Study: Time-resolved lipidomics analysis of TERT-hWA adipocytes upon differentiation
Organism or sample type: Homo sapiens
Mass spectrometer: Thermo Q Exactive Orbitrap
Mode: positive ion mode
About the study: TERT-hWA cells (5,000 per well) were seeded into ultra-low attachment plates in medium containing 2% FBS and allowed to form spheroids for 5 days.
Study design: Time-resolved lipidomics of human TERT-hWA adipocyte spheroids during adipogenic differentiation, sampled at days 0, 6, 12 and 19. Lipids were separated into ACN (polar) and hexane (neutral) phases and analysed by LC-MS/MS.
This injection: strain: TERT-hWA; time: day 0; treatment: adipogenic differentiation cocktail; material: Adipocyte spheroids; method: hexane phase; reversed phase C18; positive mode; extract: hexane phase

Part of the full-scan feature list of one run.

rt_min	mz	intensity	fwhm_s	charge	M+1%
0.28	708.7458	1.2e4	11	-	-
0.41	253.2160	1.3e4	16	-	-
0.46	368.8724	1.3e4	24	-	-
0.46	271.2272	1.2e4	21	-	-
0.50	251.0006	1.1e4	27	-	-
0.54	256.0625	1.3e4	29	-	-
0.54	437.3468	1.2e4	11	-	-
0.54	264.8841	1.1e4	13	-	-
0.54	387.1557	1.0e4	21	-	-
0.59	537.1670	1.4e4	27	-	-
0.59	332.9367	1.1e4	11	-	-
0.63	462.1475	1.7e4	29	-	-
0.63	365.3460	1.2e4	16	-	-
0.63	346.0100	1.1e4	21	-	-
0.72	274.8816	5.2e4	8	-	-
0.76	504.3021	2.3e5	8	-	-
0.76	624.8477	2.3e5	10	-	-
0.76	383.2047	2.2e5	19	-	-
0.76	634.8770	2.1e5	16	-	-
0.76	702.8649	1.6e5	13	-	-
0.76	457.2779	1.6e5	11	-	-
0.76	546.8318	1.4e5	16	-	-
0.76	478.8444	1.1e5	16	-	-
0.76	410.8568	1.1e5	16	-	-
0.76	412.8539	9.7e4	13	-	-
0.76	490.8704	8.8e4	8	-	-
0.81	358.2255	2.2e5	8	-	-
0.81	281.1749	1.2e5	50	-	-
0.81	257.2225	1.0e5	11	-	-
0.81	380.1978	8.4e4	13	-	-
0.85	309.2024	2.3e5	16	-	-
0.85	295.1521	2.3e5	13	-	-
0.85	400.2546	2.2e5	11	-	-
0.85	416.2861	2.2e5	13	-	-
0.85	326.1803	2.1e5	11	-	-
0.85	296.2072	2.0e5	16	-	-
0.85	252.1811	2.0e5	13	-	-
0.85	282.1550	2.0e5	11	-	-
0.85	316.2123	1.9e5	13	-	-
0.85	370.2441	1.8e5	11	-	-
0.85	460.3116	1.8e5	11	-	-
0.85	257.1365	1.7e5	11	-	-
0.85	265.1413	1.7e5	8	-	-
0.85	304.2123	1.5e5	24	-	-
0.85	290.1966	1.2e5	21	-	-
0.85	281.1364	1.2e5	11	-	-
0.85	266.1967	1.2e5	21	-	-
0.85	288.1809	1.1e5	19	-	-
0.85	320.2436	1.1e5	21	-	-
0.85	262.1653	1.1e5	21	-	-
0.85	253.1435	1.1e5	27	-	-
0.85	276.1810	1.0e5	21	-	-
0.85	270.2067	9.6e4	19	-	-
0.85	332.2069	8.9e4	35	-	-
0.85	260.1497	8.9e4	27	-	-
0.85	316.1757	8.5e4	8	-	-
0.85	362.2174	8.4e4	24	-	-
0.85	276.2173	8.1e4	19	-	-
0.85	286.1650	7.4e4	24	-	-
0.85	336.2381	7.4e4	16	-	-
0.85	425.2156	7.1e4	16	-	-
0.85	271.1157	7.0e4	13	-	-
0.85	272.9449	5.1e4	18	-	-
0.85	311.1472	4.6e4	16	-	-
0.90	293.1965	2.0e5	19	-	-
0.90	278.1603	2.0e5	11	-	-
0.90	300.8958	1.9e5	13	-	-
0.90	302.1599	1.7e5	11	-	-
0.90	310.2228	1.7e5	13	-	-
0.90	322.2236	1.6e5	11	-	-
0.90	350.2543	1.5e5	16	-	-
0.90	280.2123	1.5e5	21	-	-
0.90	356.9099	1.5e5	8	-	-
0.90	337.1992	1.3e5	11	-	-
0.90	272.2224	1.3e5	24	-	-
0.90	293.1731	1.3e5	19	-	-
0.90	295.2276	1.1e5	13	-	-
0.90	297.1688	1.0e5	24	-	-
0.90	338.2532	8.9e4	16	-	-
0.90	274.2380	8.7e4	11	-	-
0.90	374.2542	8.0e4	21	-	-
0.90	274.1651	6.6e4	32	-	-
0.90	308.2072	6.6e4	21	-	-
0.90	310.2381	6.4e4	13	-	-
0.94	300.1423	2.3e5	8	-	-
0.94	251.1620	1.9e5	13	-	-
0.94	330.1914	1.8e5	11	-	-
0.94	330.1533	1.6e5	16	-	-
0.94	360.2748	1.3e5	11	-	-
0.94	372.2749	1.1e5	13	-	-
0.94	300.2782	8.8e4	24	-	-
0.94	321.2040	8.4e4	11	-	-
0.94	292.1758	7.9e4	11	-	-
0.94	280.2485	7.9e4	11	-	-
0.94	306.1916	5.5e4	37	-	-
0.99	376.0603	2.1e5	11	-	-
0.99	298.2379	1.7e5	11	-	-
0.99	277.1778	1.5e5	11	-	-
0.99	316.2486	1.3e5	24	-	-
0.99	332.2435	1.2e5	13	-	-
0.99	302.1967	1.1e5	32	-	-
0.99	302.2330	1.1e5	24	-	-
0.99	294.2280	1.0e5	13	-	-
0.99	258.2069	7.8e4	27	-	-
0.99	344.2435	7.1e4	13	-	-
0.99	286.2381	6.8e4	61	-	-
0.99	361.2354	6.7e4	11	-	-
0.99	374.2178	6.0e4	8	-	-
0.99	337.2351	5.7e4	13	-	-
0.99	390.2489	5.3e4	24	-	-
0.99	335.2211	5.3e4	24	-	-
0.99	376.2337	5.1e4	48	-	-
1.03	271.1884	2.3e5	11	-	-
1.03	314.2328	2.0e5	24	-	-
1.03	304.3002	1.9e5	8	-	-
1.03	468.3904	1.9e5	24	-	-
1.03	286.2017	1.6e5	21	-	-
1.03	415.2119	1.6e5	8	-	-
1.03	332.2798	1.4e5	11	-	-
1.03	288.2536	1.4e5	8	-	-
1.03	330.2641	1.3e5	11	-	-
1.03	330.2279	1.3e5	24	-	-
1.03	272.1859	1.2e5	27	-	-
1.03	304.1763	1.2e5	13	-	-
1.03	344.2798	1.2e5	11	-	-
1.03	321.2427	1.2e5	21	-	-
1.03	386.2544	1.2e5	40	-	-
1.03	340.2126	1.2e5	26	-	-
1.03	346.2591	1.1e5	16	-	-
1.03	371.3271	1.1e5	11	-	-
1.03	256.1909	1.1e5	13	-	-
1.03	311.1849	1.1e5	27	-	-
1.03	358.2955	1.1e5	8	-	-
1.03	504.3205	1.0e5	8	-	-
1.03	548.3471	1.0e5	11	-	-
1.03	290.2843	9.9e4	8	-	-
1.03	460.2934	9.9e4	21	-	-
1.03	284.2223	9.2e4	13	-	-
1.03	374.2905	8.8e4	13	-	-
1.03	674.5065	8.2e4	8	-	-
1.03	255.1957	8.0e4	24	-	-
1.03	368.3164	8.0e4	13	-	-
1.03	281.2114	7.5e4	21	-	-
1.03	342.2641	7.3e4	11	-	-
1.03	592.3733	7.1e4	8	-	-
1.03	350.2177	6.5e4	16	-	-
1.03	263.2009	6.4e4	19	-	-
1.03	277.1433	5.8e4	13	-	-
1.03	316.2849	5.8e4	11	-	-
1.03	326.2691	5.3e4	21	-	-
1.03	360.2381	5.1e4	40	-	-
1.03	370.2957	5.0e4	19	-	-
1.03	311.2213	4.8e4	11	-	-
1.03	388.2696	4.7e4	48	-	-
1.03	285.2057	4.5e4	19	-	-
1.03	386.2904	4.4e4	13	-	-
1.03	303.2318	4.1e4	21	-	-
1.03	354.2642	4.1e4	67	-	-
1.03	319.2842	3.8e4	11	-	-
1.07	314.7798	1.1e5	37	-	-
1.07	266.1391	5.6e4	29	-	-
1.07	308.7628	5.1e4	21	-	-
1.12	256.8211	1.0e5	37	-	-
1.12	456.7113	9.8e4	37	-	-
1.12	458.7085	6.3e4	42	-	-
1.12	384.6911	5.3e4	21	-	-
1.12	330.2191	4.7e4	75	-	-
1.12	446.3485	4.7e4	11	-	-
1.12	440.6530	4.6e4	16	-	-
1.12	326.7323	4.5e4	29	-	-
1.12	310.7598	4.3e4	13	-	-
1.12	442.6502	4.2e4	16	-	-
1.12	378.2129	4.1e4	16	-	-
1.12	306.7657	3.4e4	19	-	-
1.12	500.6088	3.3e4	13	-	-
1.12	484.6362	3.2e4	11	-	-
1.12	406.7113	3.1e4	32	-	-
1.12	498.6118	3.0e4	11	-	-
1.12	350.7498	2.9e4	40	-	-
1.12	482.6393	2.6e4	16	-	-
1.12	542.5954	2.6e4	11	-	-
1.12	406.2448	2.5e4	19	-	-
1.16	360.1810	2.1e5	11	-	-
1.16	316.7769	7.7e4	34	-	-
1.16	382.6940	7.5e4	19	-	-
1.16	254.8240	7.4e4	37	-	-
1.16	324.7352	6.9e4	21	-	-
1.16	396.7556	6.5e4	48	-	-
1.16	454.7144	6.1e4	35	-	-
1.16	514.6704	5.7e4	35	-	-
1.16	322.7383	5.4e4	21	-	-
1.16	422.7697	4.9e4	110	-	-
1.16	258.8182	4.8e4	35	-	-
1.16	342.7902	4.3e4	48	-	-
1.16	572.6291	4.3e4	29	-	-
1.16	574.6259	4.0e4	27	-	-
1.16	426.6777	3.6e4	19	-	-
1.16	366.7215	3.1e4	19	-	-
1.16	558.5677	2.9e4	13	-	-
1.16	264.7796	2.8e4	21	-	-
